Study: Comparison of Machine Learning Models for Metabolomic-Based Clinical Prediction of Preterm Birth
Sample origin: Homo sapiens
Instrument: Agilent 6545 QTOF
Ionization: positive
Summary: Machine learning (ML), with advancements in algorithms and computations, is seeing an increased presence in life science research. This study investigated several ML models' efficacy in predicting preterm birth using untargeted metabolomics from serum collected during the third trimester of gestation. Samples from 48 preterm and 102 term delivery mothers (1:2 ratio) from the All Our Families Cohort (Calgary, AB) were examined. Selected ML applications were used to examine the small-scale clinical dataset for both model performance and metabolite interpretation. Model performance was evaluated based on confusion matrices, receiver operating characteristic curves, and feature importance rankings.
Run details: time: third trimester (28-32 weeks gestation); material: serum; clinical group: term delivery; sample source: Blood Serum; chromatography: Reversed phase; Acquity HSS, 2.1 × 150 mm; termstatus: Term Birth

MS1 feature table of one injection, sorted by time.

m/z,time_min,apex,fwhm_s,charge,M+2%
412.319,8.85,2.8e3,5,1,-
695.454,8.85,2.6e3,11,-,-
160.562,8.85,1.5e3,4,-,-
319.187,8.85,1.3e3,11,-,-
432.252,8.85,5.9e2,6,-,-
233.587,8.86,1.7e3,3,2,-
254.100,8.86,9.4e2,4,-,-
181.075,8.86,8.7e2,4,-,-
234.148,8.86,5.8e2,3,-,-
586.359,8.86,5.2e2,15,-,-
483.302,8.86,1.1e3,11,2,-
564.347,8.88,7.4e2,13,-,-
274.180,8.88,8.1e2,5,-,-
542.835,8.89,6.2e2,13,-,-
666.414,8.90,6.1e2,13,-,-
461.288,8.91,8.7e2,8,2,-
267.192,8.91,8.6e2,4,-,-
449.212,8.92,8.5e2,5,-,-
251.197,8.92,1.9e3,5,-,-
291.192,8.92,6.8e2,11,-,-
296.161,8.93,2.2e3,5,1,-
363.177,8.93,2.2e3,5,1,-
241.119,8.93,6.0e2,4,-,-
285.106,8.93,1.7e3,2,-,-
276.195,8.93,1.6e3,3,-,-
289.137,8.93,1.3e3,3,-,-
267.156,8.93,1.1e3,3,-,-
140.068,8.93,1.0e3,5,-,-
323.146,8.93,7.7e2,5,-,-
271.086,8.94,1.5e3,3,-,-
569.328,8.94,1.5e3,3,1,-
281.208,8.94,1.4e3,4,-,-
238.111,8.94,1.3e3,4,-,-
197.084,8.94,1.2e3,4,-,-
203.102,8.94,8.7e2,3,-,-
90.976,8.94,8.5e2,3,-,-
405.223,8.94,7.8e2,3,-,-
483.254,8.94,7.7e2,3,-,-
313.233,8.94,6.3e2,4,-,-
299.105,8.94,6.1e2,3,-,-
243.090,8.94,6.0e2,3,-,-
324.216,8.94,5.7e2,3,-,-
396.240,8.94,5.4e2,3,-,-
279.155,8.94,5.3e2,15,-,-
501.176,8.94,5.0e2,3,-,-
411.204,8.94,3.1e3,3,1,-
247.166,8.94,2.5e3,6,1,-
299.080,8.94,1.9e3,4,-,-
353.192,8.94,1.2e3,5,-,-
357.202,8.94,1.2e3,3,-,-
297.109,8.94,1.1e3,4,-,-
226.951,8.94,9.4e2,2,-,-
285.146,8.94,8.5e2,4,-,-
644.401,8.94,7.8e2,12,2,-
306.206,8.94,6.2e2,4,-,-
284.115,8.94,5.4e2,4,-,-
278.208,8.95,2.4e3,6,1,-
244.128,8.95,1.0e3,4,-,-
331.150,8.95,5.1e2,4,-,-
341.156,8.95,5.0e2,7,-,-
325.164,8.95,5.0e2,6,-,-
447.195,8.96,1.1e3,2,-,-
333.166,8.96,1.0e3,3,-,-
420.257,8.96,7.3e2,3,-,-
241.177,8.96,3.4e3,4,1,-
380.254,8.96,1.3e3,6,-,-
622.890,8.96,6.7e2,12,-,-
602.445,8.97,5.9e2,11,-,-
303.192,8.97,5.4e2,7,-,-
520.320,8.97,1.3e3,13,-,-
209.189,8.98,1.6e3,4,-,-
142.976,8.98,1.4e3,61,-,-
395.229,8.98,1.4e3,4,-,-
191.179,8.98,6.4e2,8,-,-
261.145,8.99,8.1e2,5,-,-
354.202,8.99,7.4e2,3,-,-
119.086,8.99,8.6e2,4,-,-
460.268,9.00,2.9e3,3,-,-
851.395,9.00,1.9e3,2,1,-
520.822,9.00,7.8e2,14,-,-
188.143,9.00,5.9e2,4,-,-
227.082,9.00,7.5e2,4,-,-
622.388,9.01,1.1e3,12,-,-
285.203,9.02,8.9e2,4,-,-
490.289,9.02,2.7e3,4,1,-
295.189,9.02,2.6e3,4,1,-
253.631,9.02,2.1e3,4,2,-
187.585,9.02,1.4e3,4,2,-
600.877,9.03,7.2e2,12,-,-
439.274,9.03,6.1e2,13,-,-
141.590,9.03,5.1e2,4,-,-
498.308,9.03,2.0e3,13,2,-
297.239,9.03,8.5e2,4,-,-
255.192,9.03,8.1e2,4,-,-
544.664,9.03,5.0e2,7,-,-
569.328,9.04,2.1e3,3,1,-
271.130,9.04,6.4e2,4,-,-
558.419,9.04,5.9e2,12,-,-
310.234,9.04,5.7e2,4,-,-
600.375,9.05,1.0e3,11,-,-
